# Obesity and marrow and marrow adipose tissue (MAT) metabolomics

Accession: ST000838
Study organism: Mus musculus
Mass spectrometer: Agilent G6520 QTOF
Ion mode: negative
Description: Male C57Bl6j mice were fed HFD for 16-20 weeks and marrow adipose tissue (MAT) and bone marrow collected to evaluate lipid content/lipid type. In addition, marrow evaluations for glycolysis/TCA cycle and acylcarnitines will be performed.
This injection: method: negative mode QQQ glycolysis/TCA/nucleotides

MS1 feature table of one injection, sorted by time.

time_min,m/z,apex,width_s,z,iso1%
2.36,538.351,3.2e3,4,-,-
2.36,564.340,3.0e3,6,-,-
2.36,468.254,2.9e3,6,-,-
2.36,541.346,2.8e3,4,-,-
2.36,864.585,2.6e3,5,-,-
2.36,812.545,2.6e3,6,-,-
2.36,710.514,2.5e3,5,-,-
2.36,834.579,2.2e3,5,-,-
2.36,837.592,2.0e3,5,-,-
2.36,550.318,2.0e3,7,-,-
2.36,151.058,1.9e3,4,-,-
2.36,614.346,1.8e3,6,-,-
2.36,685.531,1.6e3,6,-,-
2.36,463.290,1.6e3,7,-,-
2.36,852.600,1.4e3,6,1,79
2.36,627.359,1.4e3,8,-,-
2.36,571.342,1.2e3,6,-,-
2.36,303.233,1.2e3,9,-,-
2.38,687.549,4.0e3,7,-,-
2.38,835.587,2.3e3,8,-,-
2.38,836.582,2.0e3,5,-,-
2.38,872.682,1.9e3,4,-,-
2.38,719.522,1.9e3,7,-,-
2.38,461.270,1.8e3,8,-,-
2.38,478.306,1.5e3,6,-,-
2.38,674.516,1.5e3,11,-,-
2.38,595.378,1.5e3,4,-,-
2.38,522.360,1.4e3,4,-,-
2.38,644.504,1.2e3,6,-,-
2.38,548.411,1.1e3,8,-,-
2.39,657.506,1.4e3,8,-,-
2.42,588.265,2.7e3,5,-,-
2.46,224.091,1.0e3,5,-,-
2.46,694.581,1.0e3,9,1,59
2.47,130.067,1.7e3,6,-,-
2.47,418.976,1.4e3,5,-,-
2.49,474.364,4.4e3,5,1,30
2.49,321.214,2.8e3,6,-,-
2.49,492.341,2.6e3,7,-,-
2.49,351.224,2.3e3,5,-,-
2.49,395.253,2.1e3,7,-,-
2.51,337.208,3.6e3,7,-,-
2.51,381.239,3.1e3,6,-,-
2.51,469.303,2.0e3,4,-,-
2.51,425.261,1.7e3,6,-,-
2.52,323.194,2.8e3,7,-,-
2.52,540.273,1.8e3,10,-,-
2.52,522.276,1.8e3,10,1,47
2.52,411.245,1.5e3,8,-,-
2.52,267.111,1.5e3,7,-,-
2.52,777.526,1.5e3,5,-,-
2.52,486.302,1.1e3,12,-,-
2.52,737.416,1.1e3,9,-,-
2.52,128.068,1.0e3,6,-,-
2.54,368.978,2.7e3,5,-,-
2.54,582.244,2.4e3,8,1,44
2.54,446.335,2.1e3,7,-,-
2.54,397.228,2.0e3,11,-,-
2.54,472.351,1.3e3,8,-,-
2.56,353.208,3.6e3,7,-,-
2.56,367.221,3.1e3,8,-,-
2.56,494.247,1.5e3,5,-,-
2.56,585.353,1.2e3,11,-,-
2.56,735.404,1.1e3,7,-,-
2.57,279.232,2.6e3,5,-,-
2.57,383.358,2.0e3,7,-,-
2.57,151.062,1.9e3,31,-,-
2.57,574.215,1.5e3,10,-,-
2.57,349.209,1.4e3,8,-,-
2.57,709.380,1.3e3,11,-,-
2.57,757.387,1.2e3,7,-,-
2.59,366.112,4.3e3,10,-,-
2.59,792.511,4.1e3,6,1,43
2.59,510.241,3.5e3,10,1,35
2.59,609.512,3.5e3,7,1,46
2.59,635.530,3.3e3,9,1,49
2.59,637.543,2.7e3,8,1,47
2.59,368.113,2.6e3,11,-,-
2.59,550.216,2.0e3,9,-,-
2.59,733.385,1.6e3,7,-,-
2.59,712.557,1.6e3,7,1,64
2.59,552.224,1.5e3,12,-,-
2.59,710.542,1.2e3,7,1,48
2.59,171.140,1.0e3,23,-,-
2.61,389.343,3.3e3,10,-,-
2.61,633.513,2.1e3,10,1,49
2.61,738.537,1.6e3,4,1,56
2.61,375.328,1.5e3,12,-,-
2.61,227.204,1.2e3,17,-,-
2.62,435.365,4.4e3,13,-,-
2.62,377.345,3.3e3,10,1,35
2.62,303.208,2.8e3,5,-,-
2.62,250.147,2.5e3,7,-,-
2.62,583.495,2.1e3,6,1,41
2.62,164.066,2.0e3,34,-,-
2.62,390.270,1.8e3,8,-,-
2.62,379.088,1.5e3,20,-,-
2.62,434.373,1.2e3,10,-,-
2.62,283.042,1.1e3,8,-,-
2.62,607.494,1.0e3,8,-,-
